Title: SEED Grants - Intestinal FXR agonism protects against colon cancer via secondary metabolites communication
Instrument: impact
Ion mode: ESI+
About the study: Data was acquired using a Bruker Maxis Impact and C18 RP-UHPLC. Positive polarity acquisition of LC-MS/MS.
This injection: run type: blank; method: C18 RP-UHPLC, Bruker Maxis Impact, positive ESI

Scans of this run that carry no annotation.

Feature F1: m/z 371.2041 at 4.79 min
Ion m/z: 79.0561 91.0544 169.0384 195.9359 205.0175 213.0785 216.1186 227.0498 271.1519 286.9160 307.0787 313.1993 329.1585 371.2044
Height: 1.6 1.6 2.2 1.4 1.6 2.3 1.4 1.4 2.7 1.5 1.4 33.4 7.4 100.0

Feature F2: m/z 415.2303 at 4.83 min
Ion m/z: 143.0331 161.0615 170.9907 175.0334 184.9544 195.1012 197.0027 224.9621 229.0493 298.9768 302.0913 305.0479 315.1805 317.1642 321.0169 330.9444 357.2254 357.2834 358.2320 373.1816 374.1818 415.2301
Height: 1.1 1.1 0.9 1.0 1.5 1.0 1.1 1.0 1.1 1.3 1.3 1.0 2.6 2.4 0.9 1.2 16.9 1.1 2.9 6.5 2.2 100.0

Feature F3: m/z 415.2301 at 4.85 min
Ion m/z: 80.9473 125.0786 135.1185 143.9472 178.9769 214.0055 225.1310 261.8652 308.0714 311.1082 315.1737 317.1557 318.1595 351.0446 357.2238 358.2175 359.2236 364.8017 373.1824 374.1914 395.9141 415.2297
Height: 2.3 3.4 3.1 2.5 2.5 2.3 2.9 2.8 2.5 2.3 4.1 6.6 6.4 2.6 36.2 4.7 3.4 2.4 14.1 4.5 2.6 100.0

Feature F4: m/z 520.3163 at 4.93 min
Ion m/z: 447.2918 448.2960 449.2989 520.3171
Height: 100.0 18.9 5.3 30.2

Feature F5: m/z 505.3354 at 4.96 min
Ion m/z: 130.9989 141.0687 190.0695 190.9668 250.9710 289.0699 291.1335 332.9592 343.1361 348.9166 358.9690 366.9882 374.9321 376.9743 380.0971 389.0081 403.8499 418.9490 445.2792 446.2815 503.2879 505.3336
Height: 5.4 4.5 4.7 5.4 6.7 4.2 4.6 4.4 4.3 5.5 4.8 6.1 4.8 7.2 4.8 4.3 5.2 4.5 19.7 6.2 72.1 100.0

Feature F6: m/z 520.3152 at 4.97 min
Ion m/z: 132.0466 215.0178 217.0779 218.9564 223.9967 261.1043 314.0214 314.1142 323.1447 356.2370 366.7778 370.1490 375.9154 414.9634 419.0727 434.9563 445.2709 447.2884 448.2993 449.3161 517.2993 520.3145
Height: 6.0 7.1 6.5 5.5 7.3 6.5 5.6 5.5 6.4 6.4 7.1 7.9 6.6 5.7 5.7 6.1 5.8 100.0 35.3 12.2 16.0 43.9

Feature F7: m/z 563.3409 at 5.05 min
Ion m/z: 119.0582 167.0220 229.0967 279.8365 312.9214 320.9485 327.9886 330.0247 334.9838 352.0348 357.2316 385.1096 389.2300 393.0242 399.3955 429.2787 430.0325 447.2551 479.1465 505.3392 506.3369 563.3391
Height: 2.3 2.1 2.0 2.1 2.4 2.5 2.6 2.3 2.2 3.0 2.7 2.2 2.2 2.0 2.2 3.1 2.0 3.4 2.0 14.9 2.9 100.0

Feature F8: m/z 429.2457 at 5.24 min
Ion m/z: 105.0705 193.0168 221.9724 240.0056 271.1559 274.1660 278.9034 294.9445 329.1912 331.1780 353.2313 371.2408 372.1760 372.2412 373.2495 387.2016 388.2086 427.3326 429.2455
Height: 3.2 1.4 1.8 1.4 1.4 1.4 1.3 1.4 3.5 2.9 1.8 33.4 1.4 6.7 1.5 7.6 3.6 1.5 100.0

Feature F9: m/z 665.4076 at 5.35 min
Ion m/z: 140.0630 279.1553 280.9714 281.0522 309.9442 357.1829 383.1637 383.2751 399.0995 413.9798 429.1702 511.9800 540.0107 556.0355 557.5750 560.9730 561.2318 581.3508 600.3653 622.0281 658.4888 665.4081
Height: 6.5 5.8 7.0 5.7 7.3 5.9 7.8 6.1 7.1 7.0 6.1 7.0 6.0 6.3 5.7 7.3 7.2 7.4 6.2 33.6 5.9 100.0

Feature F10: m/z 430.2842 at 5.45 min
Ion m/z: 387.2348 388.2366 430.2845
Height: 36.6 7.1 100.0

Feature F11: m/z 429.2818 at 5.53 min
Ion m/z: 98.9761 156.9845 170.9498 203.1082 210.8755 212.9389 215.8976 216.9971 226.1513 227.0683 228.0119 237.9604 242.9787 250.2159 262.9792 271.9988 273.7878 283.0122 324.9816 357.2378 387.2298 429.2834
Height: 2.7 2.8 2.1 2.3 2.6 2.7 2.3 2.2 2.1 2.9 3.1 3.1 2.1 2.4 2.4 2.5 2.3 2.7 3.3 2.1 11.4 100.0

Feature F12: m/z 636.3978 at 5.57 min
Ion m/z: 121.0293 162.0461 170.0644 177.1106 199.0990 207.1402 280.9978 485.0159 505.3535 563.3758 563.4554 564.3792 565.3799 636.3975
Height: 4.0 4.7 4.4 5.8 4.0 3.8 4.3 4.2 4.1 93.6 3.8 20.2 10.9 100.0

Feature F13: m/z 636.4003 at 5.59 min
Ion m/z: 133.0864 134.0835 146.0532 149.0105 152.0554 222.0078 228.1524 331.0026 337.0753 360.0041 424.4205 459.2086 503.2565 522.0594 534.9492 534.9851 538.2830 563.3763 564.3701 565.3738 622.0301 636.4027
Height: 6.8 6.0 5.7 7.2 7.7 6.0 5.1 6.0 5.5 7.9 5.2 5.0 7.8 6.0 5.5 5.6 6.2 100.0 26.9 5.8 6.1 99.5

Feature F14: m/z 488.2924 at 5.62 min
Ion m/z: 122.0661 149.0626 202.9709 218.8784 251.1146 318.8819 331.1585 331.2016 332.1711 338.9367 353.2326 362.9874 387.2505 389.2253 390.2080 414.1077 429.2844 430.2864 431.9337 445.2436 446.2428 488.2923
Height: 4.0 3.6 5.5 4.2 3.6 4.2 7.5 4.0 5.5 4.8 9.5 3.9 9.1 4.2 7.9 3.7 83.3 20.2 3.5 14.0 3.7 100.0

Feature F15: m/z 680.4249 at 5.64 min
Ion m/z: 125.0718 130.0875 140.0683 167.0270 169.0129 195.1055 252.1027 297.9778 311.1476 330.9476 354.8994 359.9539 424.8723 443.9960 492.1566 499.5428 539.9951 553.9753 621.4127 622.0289 623.0297 680.4244
Height: 6.3 6.7 9.3 6.6 6.2 7.6 6.2 6.4 7.1 7.5 5.7 5.8 6.7 6.3 6.8 5.9 6.9 5.8 8.0 87.7 9.4 100.0

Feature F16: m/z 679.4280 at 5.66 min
Ion m/z: 102.9720 117.0904 168.9957 173.1276 206.9734 245.0680 270.1122 283.1351 288.1989 293.2037 363.9348 378.0407 422.9174 432.9752 445.1027 476.0457 480.0824 540.0006 577.4932 609.2046 622.0284 679.4262
Height: 4.5 5.2 4.4 4.9 3.9 5.0 3.9 4.6 4.4 4.0 5.5 4.2 3.9 4.8 4.0 3.8 4.0 5.8 5.1 4.7 22.4 100.0

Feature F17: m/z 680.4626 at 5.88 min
Ion m/z: 209.1182 622.0277 623.0245 677.4105 678.3993 680.4630
Height: 1.7 9.5 1.8 2.5 1.8 100.0

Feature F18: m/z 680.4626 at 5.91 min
Ion m/z: 133.0858 139.0849 190.9924 217.0899 264.1512 313.1170 330.9937 357.1426 370.0551 423.0096 427.4526 462.9727 474.7418 481.8929 509.5176 533.3557 621.3015 622.0328 622.1229 677.4092 678.4121 680.4629
Height: 3.1 3.1 2.7 3.9 4.5 2.9 3.0 4.0 4.2 4.0 3.9 3.5 3.2 2.7 4.6 2.8 2.9 26.1 3.3 49.8 32.2 100.0

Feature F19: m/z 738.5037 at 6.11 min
Ion m/z: 622.0224 738.5049
Height: 1.5 100.0

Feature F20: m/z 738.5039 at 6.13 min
Ion m/z: 737.5012 738.5050
Height: 100.0 39.6

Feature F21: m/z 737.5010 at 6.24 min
Ion m/z: 117.0924 155.0118 230.1993 259.1698 283.1889 301.0864 347.9226 357.1555 372.8789 396.0676 469.9655 485.2716 485.8715 506.9343 515.2159 548.9792 596.1348 606.0306 613.0267 622.0276 735.4554 737.4985
Height: 11.5 5.2 4.8 5.4 6.8 5.3 4.8 6.2 4.8 5.5 7.0 5.3 5.7 4.8 5.1 6.7 4.9 5.1 5.4 10.2 46.5 100.0

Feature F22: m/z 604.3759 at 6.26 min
Ion m/z: 115.9628 169.0203 270.1908 277.9439 295.1070 331.1673 351.1278 356.8018 366.0164 371.2282 389.2118 414.1549 414.4764 429.9232 447.2620 461.9156 468.1358 490.1730 545.3642 546.3759 561.3292 604.3737
Height: 2.9 3.5 2.8 2.7 4.0 6.1 2.9 2.7 2.8 2.6 6.4 2.6 3.5 3.1 3.9 3.2 4.5 2.9 28.8 8.1 5.1 100.0

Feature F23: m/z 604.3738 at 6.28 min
Ion m/z: 197.1030 208.9970 245.0083 258.9941 277.1023 278.9756 295.1092 327.1964 357.1426 363.1839 371.1238 371.1809 389.2098 408.9553 426.8493 442.2569 475.2036 540.0676 545.3607 561.3318 601.9996 604.3743
Height: 6.6 6.2 6.4 6.0 6.5 7.1 6.8 7.6 8.3 6.9 5.9 6.3 10.6 5.8 5.9 6.8 6.0 6.2 48.2 8.4 7.1 100.0

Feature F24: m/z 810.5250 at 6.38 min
Ion m/z: 84.0798 128.0671 134.9981 178.8989 233.0838 344.1802 357.1509 371.1676 460.2453 467.0963 475.2517 513.7985 586.8694 589.7399 590.2137 630.8261 647.0289 737.4907 773.8575 803.6296 808.3263 810.5275
Height: 4.6 3.8 3.5 5.0 3.5 3.9 4.6 3.6 3.9 5.7 3.4 3.3 3.3 3.7 5.1 3.5 3.3 5.8 3.4 3.8 3.5 100.0

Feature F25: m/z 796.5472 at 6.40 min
Ion m/z: 795.5430 796.5455
Height: 100.0 43.2

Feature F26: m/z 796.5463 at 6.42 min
Ion m/z: 795.5437 796.5469
Height: 100.0 40.2

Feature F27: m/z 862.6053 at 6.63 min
Ion m/z: 117.0907 131.0692 131.1233 132.0765 158.0163 158.1266 175.1316 176.0684 189.1109 233.1747 234.1727 247.1482 305.1922 340.1855 456.0411 558.8849 622.0311 645.3693 745.2355 767.5029 826.0441 862.6103
Height: 21.7 100.0 5.9 10.4 5.4 5.5 8.8 5.5 13.7 15.0 5.5 7.6 7.3 5.6 5.5 5.6 7.0 6.5 5.9 5.5 5.7 17.1

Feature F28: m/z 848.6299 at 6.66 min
Ion m/z: 115.0723 117.0910 131.0717 157.1203 175.1334 176.1337 231.1626 233.1735 234.1767 251.1808 291.2158 292.2174 349.2561 350.2635 367.2637 831.5954 848.6277
Height: 11.0 100.0 6.6 4.9 41.6 8.5 4.7 67.6 5.8 9.8 25.3 5.8 7.8 8.3 4.9 7.1 47.3

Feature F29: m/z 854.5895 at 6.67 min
Ion m/z: 853.5862 854.5894
Height: 100.0 46.5

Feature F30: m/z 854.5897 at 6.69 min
Ion m/z: 851.5199 854.5890
Height: 1.7 100.0

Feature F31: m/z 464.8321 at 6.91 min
Ion m/z: 115.0773 117.0948 119.9565 148.0124 153.0090 162.0583 220.0357 235.1168 289.1291 311.1656 342.9372 343.8426 347.1736 356.0662 361.0805 366.0415 371.2418 377.2398 389.2593 429.2885 435.2932 448.3139
Height: 55.8 87.2 46.8 53.7 47.3 47.9 45.2 48.9 73.9 43.1 48.4 66.4 100.0 44.1 59.5 47.9 57.4 47.9 61.7 45.7 54.2 45.7

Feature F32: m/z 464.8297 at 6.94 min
Ion m/z: 115.0746 117.0909 145.1289 153.0692 173.0833 176.0852 195.9061 203.1119 217.1835 226.9501 231.0863 232.1358 260.1220 263.3293 304.0919 305.1582 313.1954 331.2019 389.2531 405.2286 430.2884 447.2917
Height: 44.0 89.8 24.4 21.6 24.4 25.5 25.0 41.4 31.9 24.2 75.4 25.7 24.8 24.0 23.1 23.5 100.0 49.5 92.0 21.8 32.2 70.4

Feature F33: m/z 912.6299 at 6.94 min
Ion m/z: 117.0913 908.6741 909.5837 912.6320
Height: 1.5 1.2 2.3 100.0

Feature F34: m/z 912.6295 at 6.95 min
Ion m/z: 110.1025 117.0869 909.5744 910.5681 912.6305
Height: 1.1 1.3 4.3 3.3 100.0

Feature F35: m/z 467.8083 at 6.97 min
Ion m/z: 99.0415 117.0915 133.9786 157.9853 202.8690 245.0648 255.1389 265.0936 295.0332 295.1878 331.2144 371.2495 389.2496 391.0552 406.2092 419.7117 429.2824 439.8447 445.2656 447.2970 466.2833 467.8097
Height: 7.8 8.6 8.9 10.5 8.5 8.9 8.9 8.8 8.9 9.0 18.6 10.0 37.7 8.3 7.8 8.2 12.6 7.6 10.1 13.3 15.4 100.0

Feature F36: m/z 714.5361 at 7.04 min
Ion m/z: 79.0543 87.0446 89.0590 97.0665 99.0800 115.0737 116.0768 117.1195 157.1226 158.1273 175.1346 176.1353 215.1644 216.1661 483.3509 714.5377
Height: 4.5 4.2 4.3 7.8 6.0 10.9 8.7 4.1 100.0 8.7 5.8 4.6 18.0 4.1 4.3 31.9

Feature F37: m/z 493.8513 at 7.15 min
Ion m/z: 115.0765 117.0927 117.9563 143.0800 145.0704 162.0504 174.0857 189.0080 249.0948 255.1628 261.8837 281.1747 313.2014 347.1820 362.7522 363.8924 389.2498 390.2575 405.4096 429.2842 447.2859 448.3066
Height: 55.7 51.9 33.5 35.1 34.8 40.5 43.0 30.7 49.1 58.2 33.5 36.4 72.1 51.0 32.3 30.7 43.7 37.0 34.5 100.0 88.0 44.0

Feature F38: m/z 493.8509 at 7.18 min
Ion m/z: 99.0810 115.0747 117.0893 173.0821 175.1290 203.1062 223.1254 233.1723 281.1699 289.1316 313.1965 318.9628 331.2124 371.2428 372.2423 387.1956 389.2539 429.2727 445.2948 447.2879 463.2622 487.3188
Height: 20.0 24.1 100.0 16.8 18.0 18.8 17.4 44.8 19.4 54.9 57.0 17.1 17.8 31.3 26.9 22.7 57.5 17.4 20.8 67.5 24.1 19.0

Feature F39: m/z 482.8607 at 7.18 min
Ion m/z: 86.0626 115.0814 117.0912 119.0968 120.9731 160.0440 163.0989 175.1344 231.0546 239.9133 266.8767 300.9215 331.2077 389.2482 390.8153 402.7076 411.9339 429.2808 445.2760 447.2876 449.3100 480.3007
Height: 35.4 47.9 100.0 30.8 32.0 29.6 30.2 37.8 30.8 31.1 27.1 30.8 30.5 90.5 28.7 31.4 31.7 39.0 28.3 59.8 43.3 28.3

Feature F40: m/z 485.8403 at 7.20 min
Ion m/z: 115.0747 117.0928 157.1235 175.1334 177.0542 191.0690 207.0688 212.8446 222.0810 233.1720 313.1953 331.2044 332.2057 371.2450 388.2350 389.2545 390.2562 410.8798 429.2822 447.2907 448.2861 483.1606
Height: 40.0 41.3 23.4 40.0 22.5 17.9 24.3 19.6 17.0 22.3 68.3 53.4 22.1 79.9 19.0 66.8 23.7 19.0 51.3 100.0 20.8 17.4

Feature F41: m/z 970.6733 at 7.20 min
Ion m/z: 117.0925 119.0931 141.1302 177.1382 235.1808 243.1313 314.2079 658.9067 961.0162 967.6136 968.6257 970.6717
Height: 1.5 0.8 1.2 0.9 1.0 0.9 0.8 1.0 0.8 5.9 2.2 100.0

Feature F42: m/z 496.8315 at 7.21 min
Ion m/z: 117.0953 175.1332 213.1101 235.1207 247.0894 255.1578 273.1684 292.8427 315.2828 331.1993 339.1302 353.2297 371.2415 389.2515 390.2548 429.2821 447.2903 448.3006 487.3332 493.8282 495.3078 496.8300
Height: 3.7 4.6 2.9 2.7 2.7 5.8 3.2 2.9 3.0 3.1 2.6 3.5 5.6 7.7 6.4 6.7 9.6 2.8 2.7 3.6 9.1 100.0

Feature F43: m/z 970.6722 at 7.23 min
Ion m/z: 118.0936 157.1240 158.0310 175.1322 209.1187 212.1043 233.1727 358.1521 501.0076 538.4251 551.9984 617.8073 643.3942 708.4988 760.3542 797.3187 825.0223 907.0170 966.7186 967.6155 968.6131 970.6719
Height: 1.5 1.2 1.1 1.7 1.2 1.2 1.1 1.3 1.1 1.1 1.1 1.2 1.3 1.2 1.5 1.3 1.0 1.5 1.6 3.1 3.0 100.0

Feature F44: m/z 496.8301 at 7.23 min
Ion m/z: 82.0712 117.0910 156.0057 175.1304 213.9264 244.1053 310.6836 329.1948 331.2087 387.2339 389.2531 390.2494 429.2843 430.2835 433.2639 447.2900 448.2906 463.2466 487.3161 493.8181 495.3068 496.8300
Height: 5.2 7.5 4.9 6.3 7.2 4.9 5.5 11.8 14.5 7.9 5.6 8.4 18.0 7.2 5.5 21.7 8.9 4.9 5.4 6.6 10.0 100.0

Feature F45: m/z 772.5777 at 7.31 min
Ion m/z: 99.0819 100.0855 115.0756 116.0806 117.0933 157.1216 158.1251 159.1342 175.1321 215.1629 233.1742 273.2097 331.2508 755.5568 772.5783
Height: 5.2 6.6 20.5 6.0 16.7 100.0 8.6 4.5 7.1 27.4 13.2 7.4 4.0 4.5 31.4

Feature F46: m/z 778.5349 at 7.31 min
Ion m/z: 777.5330 778.5368
Height: 100.0 42.3

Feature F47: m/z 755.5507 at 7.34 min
Ion m/z: 81.0719 97.0634 99.0784 115.0756 117.0899 157.1212 158.1270 175.1324 215.1636 233.1741
Height: 6.2 4.5 5.8 25.4 8.7 100.0 10.3 6.2 9.0 8.3

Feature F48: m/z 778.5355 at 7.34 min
Ion m/z: 777.5324 778.5358
Height: 100.0 43.2

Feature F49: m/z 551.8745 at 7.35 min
Ion m/z: 117.0549 162.9143 197.1098 202.9933 233.1393 253.7846 260.8908 281.1469 313.1535 313.2028 314.7644 316.0726 345.1819 351.2578 371.7926 384.7989 412.7000 423.8164 476.0057 504.8131 522.3362 547.3779
Height: 100.0 16.0 15.9 21.7 22.2 14.1 19.4 14.4 21.7 17.0 14.4 19.0 16.0 16.0 13.9 14.3 21.4 13.8 13.6 14.7 17.3 20.6

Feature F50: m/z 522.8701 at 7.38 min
Ion m/z: 97.0643 117.0933 132.0804 171.1008 173.0227 175.1384 177.0626 183.0939 203.1115 204.1107 233.1729 255.1566 289.9093 310.6872 331.2046 389.2506 390.2516 410.3549 422.7526 427.3338 447.3017 447.7259
Height: 27.9 100.0 25.6 25.9 34.1 42.8 36.6 27.0 28.2 30.4 71.8 58.9 30.4 35.8 77.5 75.2 38.0 27.0 31.0 34.9 78.3 36.6

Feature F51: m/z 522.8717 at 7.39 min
Ion m/z: 99.0846 116.0878 117.0927 175.1337 186.1213 203.1162 233.1748 255.1576 273.1701 313.1977 331.2159 371.2414 389.2540 405.2070 429.2806 445.2696 447.2912 463.2715 482.3388 487.3226 505.3214 506.3292
Height: 39.5 40.6 76.8 97.5 35.4 40.6 92.9 74.4 50.1 60.7 41.7 38.4 80.6 40.6 100.0 41.4 66.2 42.5 36.0 60.2 42.2 47.1

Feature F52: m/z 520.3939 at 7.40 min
Ion m/z: 117.0910 137.0384 151.0287 175.1300 232.1310 249.9611 278.0786 281.1605 313.1978 331.2071 337.9570 365.1876 368.7394 371.2393 387.2050 389.2525 407.2899 425.3097 429.2921 430.2831 447.2878 487.3292
Height: 100.0 28.5 36.7 49.0 58.7 28.5 28.2 34.5 67.8 74.5 28.8 29.0 30.8 80.8 28.2 50.7 32.5 32.0 36.5 29.2 47.0 44.5

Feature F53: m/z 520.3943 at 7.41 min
Ion m/z: 117.0903 118.0969 131.0532 157.1208 175.1311 203.1116 233.1718 255.1523 281.1652 289.1282 313.1990 331.2095 332.2017 371.2409 387.2301 389.2497 405.2124 429.2851 447.2903 448.2975 505.3352 517.8408
Height: 100.0 16.7 11.0 13.6 24.9 21.4 15.4 11.6 12.5 18.4 12.0 24.1 11.2 20.2 13.3 31.8 13.9 21.9 32.5 12.0 16.2 14.9

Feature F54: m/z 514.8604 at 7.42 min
Ion m/z: 117.0907 118.0950 155.0674 233.1808 235.0921 255.1570 273.1665 313.1971 331.2081 332.2115 333.1787 337.1606 371.2441 371.2719 389.2502 429.2820 430.2866 447.2900 448.2927 459.2945 487.3211 505.3282
Height: 65.6 22.9 18.6 42.2 19.6 49.6 21.7 57.8 76.5 19.6 19.9 16.6 25.5 16.3 100.0 42.5 16.3 49.6 30.6 17.1 49.6 44.3

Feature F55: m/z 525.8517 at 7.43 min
Ion m/z: 103.0781 117.0913 139.1102 157.1216 233.1769 281.1642 313.1973 318.2950 331.2105 347.1743 371.2320 372.2421 389.2519 390.2514 406.2098 493.3098 503.3244 505.3381 522.8523 523.3467 524.3256 525.8503
Height: 1.6 2.4 2.2 2.0 2.3 1.6 3.6 1.8 6.4 1.9 2.3 2.6 11.3 2.3 1.7 1.8 1.6 4.4 3.4 3.2 3.7 100.0

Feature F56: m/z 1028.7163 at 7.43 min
Ion m/z: 117.0901 118.0897 177.1202 215.0023 233.1676 235.1906 277.1473 371.2842 412.2224 464.1925 563.8160 813.6346 909.1053 917.9664 948.9521 997.9084 1024.7712 1025.1825 1025.6577 1026.6895 1026.7576 1028.7147
Height: 1.2 1.1 1.0 1.1 1.3 1.1 1.4 1.0 1.3 1.0 1.0 1.0 1.0 1.0 1.4 1.7 1.6 1.3 4.1 2.2 1.6 100.0

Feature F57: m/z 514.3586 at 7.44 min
Ion m/z: 117.0911 157.1233 170.0698 175.1336 233.1757 313.2011 331.2023 332.2074 339.8942 371.2388 372.2388 388.2611 389.2486 390.2546 429.2793 446.7365 447.2941 448.2961 449.2798 503.3232 505.3396 506.3358
Height: 51.3 29.8 17.6 41.6 17.2 73.0 41.7 18.8 17.7 90.5 29.1 19.4 100.0 34.0 42.5 17.2 74.6 28.3 39.6 21.3 91.7 34.0

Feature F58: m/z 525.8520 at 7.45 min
Ion m/z: 117.0923 273.1573 295.1139 306.1335 313.2067 314.1965 331.2050 371.2424 389.2513 390.2599 404.7519 429.2808 447.2919 448.2888 488.3265 503.3166 505.3315 506.3374 522.8491 523.3569 524.3275 525.8521
Height: 2.9 2.6 2.4 1.8 3.1 2.0 4.3 5.0 7.3 3.5 1.7 2.3 12.9 3.6 1.7 2.0 3.6 3.1 3.2 2.1 6.7 100.0

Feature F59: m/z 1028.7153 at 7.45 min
Ion m/z: 117.0849 125.0919 175.1316 225.1423 279.0222 337.2932 413.2200 475.7922 577.8096 596.8136 770.8408 803.3694 826.6603 866.4777 878.7571 946.4030 961.0122 1025.6641 1025.7489 1026.6749 1028.7124
Height: 1.1 1.2 2.5 1.1 1.2 1.6 1.2 1.3 1.6 1.8 1.3 1.1 1.5 1.2 1.3 1.4 1.6 3.4 1.3 1.9 100.0

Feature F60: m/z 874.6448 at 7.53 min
Ion m/z: 97.0669 99.0769 115.0769 117.0922 151.9837 157.1230 158.1267 175.1330 215.1654 233.1738 234.1707 288.1109 290.9959 331.2500 353.2488 357.1491 436.8115 509.4980 592.3642 690.7432 694.0696 874.6321
Height: 7.3 9.9 15.3 14.5 7.0 100.0 12.0 7.7 28.2 18.1 8.1 8.1 6.5 7.0 11.6 10.2 8.8 6.9 6.8 7.2 9.2 24.5

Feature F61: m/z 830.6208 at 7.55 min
Ion m/z: 99.0793 115.0745 117.0934 157.1225 158.1256 175.1321 215.1631 233.1751 273.2050 367.2650 830.6221
Height: 5.4 19.2 11.3 100.0 8.3 8.3 37.5 6.6 8.2 4.2 36.2

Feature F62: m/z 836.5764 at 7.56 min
Ion m/z: 835.5751 835.7224 836.5781
Height: 100.0 0.6 51.2

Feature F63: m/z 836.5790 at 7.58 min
Ion m/z: 835.5748 836.5791
Height: 100.0 51.9
